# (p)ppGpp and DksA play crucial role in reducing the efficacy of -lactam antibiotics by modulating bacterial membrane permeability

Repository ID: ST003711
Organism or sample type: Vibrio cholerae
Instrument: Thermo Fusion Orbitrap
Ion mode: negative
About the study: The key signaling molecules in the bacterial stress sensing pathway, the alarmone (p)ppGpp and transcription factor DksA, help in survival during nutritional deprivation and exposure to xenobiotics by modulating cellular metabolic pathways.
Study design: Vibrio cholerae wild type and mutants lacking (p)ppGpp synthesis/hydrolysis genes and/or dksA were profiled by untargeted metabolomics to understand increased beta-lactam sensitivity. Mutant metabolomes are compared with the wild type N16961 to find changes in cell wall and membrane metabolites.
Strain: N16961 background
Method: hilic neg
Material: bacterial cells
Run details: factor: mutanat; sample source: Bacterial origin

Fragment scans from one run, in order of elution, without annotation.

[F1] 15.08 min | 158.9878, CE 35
59.0135,100
60.0167,4
61.0176,6

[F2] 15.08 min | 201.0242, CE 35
55.0257,6
59.0135,100
128.0878,9
178.0663,7

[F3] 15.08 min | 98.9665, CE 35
59.0134,42
60.9926,100
85.9345,23

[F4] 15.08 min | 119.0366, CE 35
59.0135,100

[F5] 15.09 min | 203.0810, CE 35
59.0134,100
88.1030,30
98.9676,33
110.1393,30
118.0186,32
143.1072,50
143.9586,35

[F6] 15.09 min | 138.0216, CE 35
66.9834,7
92.0263,13
108.0213,75
138.0193,100

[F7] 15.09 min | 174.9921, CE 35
50.9117,15
59.0135,100
77.9694,15
82.0233,17
87.1077,16
95.0742,15
149.9853,21
150.0040,26
150.0102,20

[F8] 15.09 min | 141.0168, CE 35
59.0135,100
78.9184,2

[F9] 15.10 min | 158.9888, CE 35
59.0135,100
60.0167,3
60.9927,2
61.0176,6

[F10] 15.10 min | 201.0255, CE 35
59.0135,100
92.8731,7
134.1735,7
154.9468,7

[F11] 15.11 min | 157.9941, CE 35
59.0135,100
60.0168,30
69.1856,2
140.8167,2

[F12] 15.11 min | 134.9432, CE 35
54.4205,50
59.0134,100
59.7192,51
72.1100,64
81.0998,53
121.6849,54

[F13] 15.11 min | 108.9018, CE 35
55.5035,100
59.8725,94
64.1012,88
68.2301,87

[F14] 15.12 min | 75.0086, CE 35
57.5147,50
57.8814,49
57.9907,50
58.1170,52
59.3886,56
62.8388,56
64.9038,49
67.3373,60
70.5541,50
75.0082,100

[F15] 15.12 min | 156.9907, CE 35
59.0135,100

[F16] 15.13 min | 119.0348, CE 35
59.0135,100

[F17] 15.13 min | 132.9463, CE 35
56.7621,13
57.1514,14
59.0135,100
63.0578,13
70.6036,13
115.0030,16

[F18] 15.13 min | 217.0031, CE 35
59.0135,100
113.9026,5
174.9921,30
187.7907,5

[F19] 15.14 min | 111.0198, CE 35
87.7635,31
93.6543,30
111.0194,100

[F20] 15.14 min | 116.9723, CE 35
59.0135,100
60.0536,24
69.8978,25
73.0291,33

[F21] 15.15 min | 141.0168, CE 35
59.0135,100

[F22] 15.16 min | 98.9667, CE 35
59.0134,54
60.9926,100
63.0695,32
65.8985,24
68.9003,29
76.8865,36

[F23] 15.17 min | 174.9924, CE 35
58.0088,18
59.0135,100
73.0503,19
98.9220,17
153.1823,20

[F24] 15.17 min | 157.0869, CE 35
59.0135,100

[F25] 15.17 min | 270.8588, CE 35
59.0133,100
68.0137,75
170.1639,91
196.8572,78

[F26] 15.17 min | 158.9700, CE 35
59.0135,100
60.0166,3
61.0177,3
72.9049,2

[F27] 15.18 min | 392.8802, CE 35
59.0136,100
116.1590,16
273.1351,23
295.9206,16
376.2863,16

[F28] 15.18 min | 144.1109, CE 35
58.0196,72
61.9879,100
68.0068,58
70.0539,62
113.1074,81
140.0095,60

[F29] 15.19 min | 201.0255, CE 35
59.0135,100
71.8336,7
80.8126,6
83.7101,8
92.3860,6
106.4546,6
108.7506,6
124.3003,7
151.4112,6
178.0620,6

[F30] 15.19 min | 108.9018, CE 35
50.0048,92
58.0516,88
62.0040,93
87.8772,100

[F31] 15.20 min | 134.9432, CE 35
51.0262,44
59.0134,100
82.9058,47
115.8668,60

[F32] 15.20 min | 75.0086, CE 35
55.6451,42
56.2386,45
67.8142,39
75.0082,100

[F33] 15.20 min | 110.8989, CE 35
53.3466,87
90.3054,79
94.9425,100
101.4283,83
108.6021,93

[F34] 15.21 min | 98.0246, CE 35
53.3754,75
53.6416,62
54.0061,67
57.0947,69
59.8786,78
60.9926,100
61.2006,67
70.6859,69
78.9585,93

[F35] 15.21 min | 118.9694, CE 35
59.0135,100

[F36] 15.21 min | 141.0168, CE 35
59.0135,100

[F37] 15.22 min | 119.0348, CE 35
59.0135,100

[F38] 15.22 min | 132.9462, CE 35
59.0135,100
59.0377,18
62.3041,15
66.5775,14
88.2635,15
118.7384,18
128.7468,17

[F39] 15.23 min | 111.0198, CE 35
72.0956,30
73.8819,27
75.0175,31
75.1061,28
111.0194,100

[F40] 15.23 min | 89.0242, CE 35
66.9550,51
89.0238,100

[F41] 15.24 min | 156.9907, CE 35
59.0135,100

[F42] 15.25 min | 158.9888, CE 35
59.0135,100
60.0168,2
61.0175,5

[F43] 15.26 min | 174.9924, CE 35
52.5468,17
59.0135,100
75.6665,19
78.2536,18
91.1988,19
106.4003,20
107.6975,16
112.2065,19
116.3386,16
124.5713,18

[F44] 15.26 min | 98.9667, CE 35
59.0134,33
60.3042,25
60.9927,100
63.4511,24
78.9583,23
79.7715,23
85.4522,23

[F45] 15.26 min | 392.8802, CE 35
52.0637,22
59.0133,100
136.0829,27
141.0161,23
273.9040,28
377.2973,29

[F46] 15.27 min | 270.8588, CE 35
66.0926,50
107.8948,52
119.1335,51
149.9974,100
210.9351,50
259.1461,53

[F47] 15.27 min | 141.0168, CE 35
59.0135,100

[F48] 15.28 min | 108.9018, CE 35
50.5912,74
56.0443,74
59.1995,76
79.1703,83
85.4458,83
93.0193,79
99.8557,100

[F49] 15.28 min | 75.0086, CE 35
51.2298,39
64.2816,47
75.0082,100

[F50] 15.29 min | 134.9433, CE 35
58.0408,53
59.0134,100
66.9569,42
85.0975,50

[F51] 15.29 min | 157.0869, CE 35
59.0135,100

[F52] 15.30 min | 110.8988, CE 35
58.0175,88
63.4592,98
72.9866,89
86.5712,88
97.2753,91
101.1775,100
109.3484,94

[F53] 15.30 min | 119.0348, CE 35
59.0135,100

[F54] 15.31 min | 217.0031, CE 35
53.3508,5
56.5664,5
59.0135,100
92.8557,5
96.5700,5
109.8020,5
173.5546,13
174.9919,32
212.1589,5

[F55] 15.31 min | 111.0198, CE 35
53.7783,31
57.8572,34
58.4959,32
63.2690,42
68.0141,35
68.8774,35
91.2587,35
91.4634,44
94.4311,33
111.0194,100

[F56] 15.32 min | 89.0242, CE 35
51.3144,55
51.3264,42
53.3997,43
53.4029,43
61.9244,45
72.1748,48
72.7313,48
73.3258,40
89.0239,100

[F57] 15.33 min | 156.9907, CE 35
59.0135,100

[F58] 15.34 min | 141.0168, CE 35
59.0135,100

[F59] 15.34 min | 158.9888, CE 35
59.0135,100
60.0167,3
61.0176,4

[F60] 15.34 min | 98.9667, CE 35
59.0134,40
60.9926,100
97.4314,27
